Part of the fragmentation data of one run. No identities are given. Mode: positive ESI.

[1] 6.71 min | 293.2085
  157.0494=100
  293.2117=72
  185.8939=63
  162.0656=61
  116.9960=57
  275.2568=56
  188.1777=51
  262.9175=51
  262.8918=50
  158.9611=48
  226.9592=47
  167.0288=44
  169.0107=44
  253.1430=43
  275.1974=43
  161.1618=42
  203.0903=42
  257.2078=41

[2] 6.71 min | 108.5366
  106.0302=100
  90.9596=85
  87.0047=79
  86.0099=13

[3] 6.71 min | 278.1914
  157.0489=100
  135.0806=47
  270.1322=39
  203.0931=36
  105.0867=31
  260.9067=31
  219.1743=30
  253.9629=25

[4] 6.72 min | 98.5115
  78.0045=100
  88.0052=93
  96.9400=72
  96.0086=65
  79.0173=37
  87.0010=34

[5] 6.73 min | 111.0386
  99.0131=100
  98.0294=49
  87.0037=42
  100.0077=23

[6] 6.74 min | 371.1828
  371.1779=100
  246.0482=95
  302.1117=83
  369.4279=69
  303.1167=49
  315.1205=37
  260.0660=32
  316.1209=27
  253.0385=25
  247.0532=24
  368.4272=24
  168.0351=24
  206.0131=22
  121.0648=21
  233.1585=20
  302.1410=20
  281.1422=19
  304.9113=19

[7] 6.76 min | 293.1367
  139.0065=100
  167.0331=78
  191.8799=64
  85.0997=50
  156.0543=46
  275.2566=45
  277.1408=43
  276.1577=42
  203.0861=41
  275.1510=39
  221.9968=38
  127.1145=36
  223.0987=35
  274.9104=34
  278.1700=33
  226.9530=27
  158.0774=25

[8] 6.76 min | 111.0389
  88.0223=100
  90.0045=44
  97.0281=40
  97.0066=40
  87.0028=34
  104.1248=18
  100.0275=15
  99.8506=15
  99.0912=11
  109.0151=9

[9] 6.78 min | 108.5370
  87.0039=100
  98.0097=91
  90.0648=57
  89.9649=51

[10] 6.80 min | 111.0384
  88.0249=100
  99.0082=100
  97.0047=98
  87.0029=86
  99.8586=56
  101.0801=33
  99.0458=14

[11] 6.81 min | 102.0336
  88.0230=100
  79.0154=33
  97.0272=31
  84.9578=22
  93.9299=17
  88.0966=12

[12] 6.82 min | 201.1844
  201.1873=100
  129.9523=27
  162.0034=27
  133.0137=25
  131.1061=25
  158.9687=23
  101.0562=23
  103.0888=23
  157.0495=22
  103.0752=21
  184.1816=21
  135.1003=20
  159.9678=20
  83.0491=20
  159.1342=19
  89.0601=19
  125.0965=18
  133.0985=18

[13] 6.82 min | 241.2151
  241.2152=100
  123.1166=21
  201.1891=18
  183.1739=16
  209.1167=16
  96.0886=14
  181.1649=14
  95.0843=12
  200.1996=10
  165.1588=5

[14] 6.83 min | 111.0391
  87.0032=100
  99.0131=81
  106.0159=50
  79.1111=21

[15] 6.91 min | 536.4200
  281.2103=100
  407.3098=27
  407.8117=11
  257.1418=8
  275.1527=7
  282.2114=6
  239.1311=4
  278.1992=4
  287.2072=4
  408.3110=4
  287.7074=2
  497.3500=2
  296.2120=2

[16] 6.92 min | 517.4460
  201.1854=100
  183.1742=92
  259.2303=73
  305.1753=41
  321.0675=38
  261.0769=36
  498.4801=36
  109.1127=33
  437.1497=33
  259.1650=32
  293.1173=30
  280.1399=29
  269.0420=27
  389.9804=27
  243.2217=27
  125.0942=26
  515.3629=26
  229.0846=25

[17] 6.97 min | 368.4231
  368.4236=100
  201.1175=13
  338.7008=11
  349.2046=11
  277.2524=9
  351.1801=9
  325.1340=9
  125.1009=9
  242.1036=9
  286.9352=9
  325.8118=9
  349.2789=8
  230.2022=8
  92.0320=7
  225.0016=7
  346.0577=7
  366.1374=7
  257.1472=7

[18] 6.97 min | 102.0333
  79.0191=100
  97.0253=47
  88.0220=44
  100.0335=38

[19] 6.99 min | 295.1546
  239.0914=100
  295.1537=44
  240.0932=28
  221.0822=16
  175.0729=12
  248.1259=12
  157.0492=11
  168.0350=11
  184.0362=11
  176.0844=11
  239.1257=10
  241.0927=10
  222.0856=9
  293.1816=9
  203.0707=9
  222.9456=9
  197.0389=9
  206.0671=8

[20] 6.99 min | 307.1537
  223.0965=100
  307.1531=69
  167.0360=37
  249.1525=31
  137.1306=30
  179.1499=30
  141.1310=29
  183.1365=28
  273.2120=28
  253.0383=27
  273.2547=27
  260.0337=27
  236.8826=26
  211.1031=25
  176.0818=24
  291.2649=23
  112.1192=22
  295.0500=21

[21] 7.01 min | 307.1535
  167.0337=100
  223.0932=80
  305.2027=51
  168.0376=36
  266.1474=35
  121.0122=35
  284.1835=32
  141.1357=30
  200.0586=27
  183.1823=26
  190.0228=22
  214.9126=17
  227.0428=16
  279.1622=12

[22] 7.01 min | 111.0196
  99.0116=100
  105.0131=35
  75.9099=34
  87.0046=34
  96.0085=32
  100.0115=32
  101.0840=9

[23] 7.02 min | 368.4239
  368.4250=100
  182.1210=30
  308.1898=23
  191.0628=20
  311.1530=19
  313.0495=19
  312.2656=18
  303.1882=14
  261.2469=11
  344.3289=11

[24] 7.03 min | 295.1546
  239.0905=100
  221.0802=61
  157.0517=37
  239.1210=32
  243.1780=28
  240.1066=26
  283.1222=26
  240.9881=25
  179.0315=25
  293.1885=23
  240.0901=21
  285.0590=21
  183.0318=20
  206.0529=19
  241.1011=19
  247.9663=18
  276.8717=18
  277.1198=18

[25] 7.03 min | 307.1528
  223.0928=100
  167.0315=61
  214.0451=32
  289.0908=31
  175.0755=30
  153.1277=28
  307.1498=28
  222.1478=27
  224.0988=26
  231.1441=26
  221.8516=25
  169.0390=25
  289.1990=24
  86.0781=23
  235.2058=21
  268.0220=20
  305.2548=18
  223.0109=18

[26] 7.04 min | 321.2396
  321.2432=100
  235.1662=23
  319.1678=20
  237.1244=18
  261.2244=18
  281.2087=18
  304.1443=17
  279.9600=16
  282.2131=16
  176.0818=15
  161.1238=12
  196.8660=12
  220.9228=6
  307.7154=5

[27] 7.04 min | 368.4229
  368.4258=100
  317.7417=23
  355.1137=21
  246.0448=15
  203.1495=15
  337.2058=13
  333.1114=12
  227.0488=12
  182.9698=12
  321.0316=11
  251.0846=10
  326.2460=9
  185.1112=5
  152.9482=2

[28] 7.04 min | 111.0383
  96.0085=100
  88.0062=98
  99.0136=91
  97.0281=77
  88.0313=64
  92.0243=64
  87.0017=62

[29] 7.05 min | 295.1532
  239.0897=100
  221.0819=79
  153.1254=44
  175.0809=41
  252.1254=39
  157.0497=38
  213.0720=38
  115.0452=37
  223.9353=37
  193.0835=36
  255.0633=34
  167.0367=33
  205.0810=31
  275.1577=29
  133.0480=28
  180.0665=25
  182.0273=25
  259.1530=23

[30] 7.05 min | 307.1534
  223.0953=100
  167.0378=71
  239.0971=41
  141.1288=33
  261.1025=32
  224.0983=31
  255.1998=30
  287.1574=30
  219.1712=28
  307.1496=27
  249.1104=27
  187.0258=25
  90.9728=23
  161.0684=23
  221.0648=22
  234.8859=21
  250.1155=18
  251.1005=6

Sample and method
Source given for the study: Homo sapiens
MS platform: maXis
Study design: Personal beauty products brought in by volunteers were analysed by LC-MS/MS to catalogue ingredients that later appear on skin. The products were sampled before the study (T0) and when volunteers returned to their normal routine (weeks 7-9). Each run is one product from one volunteer.
Sample: material: personal beauty product; method: UPLC-Q-TOF maXis positive mode
Data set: Personal Beauty products used during T0 and T7-T9
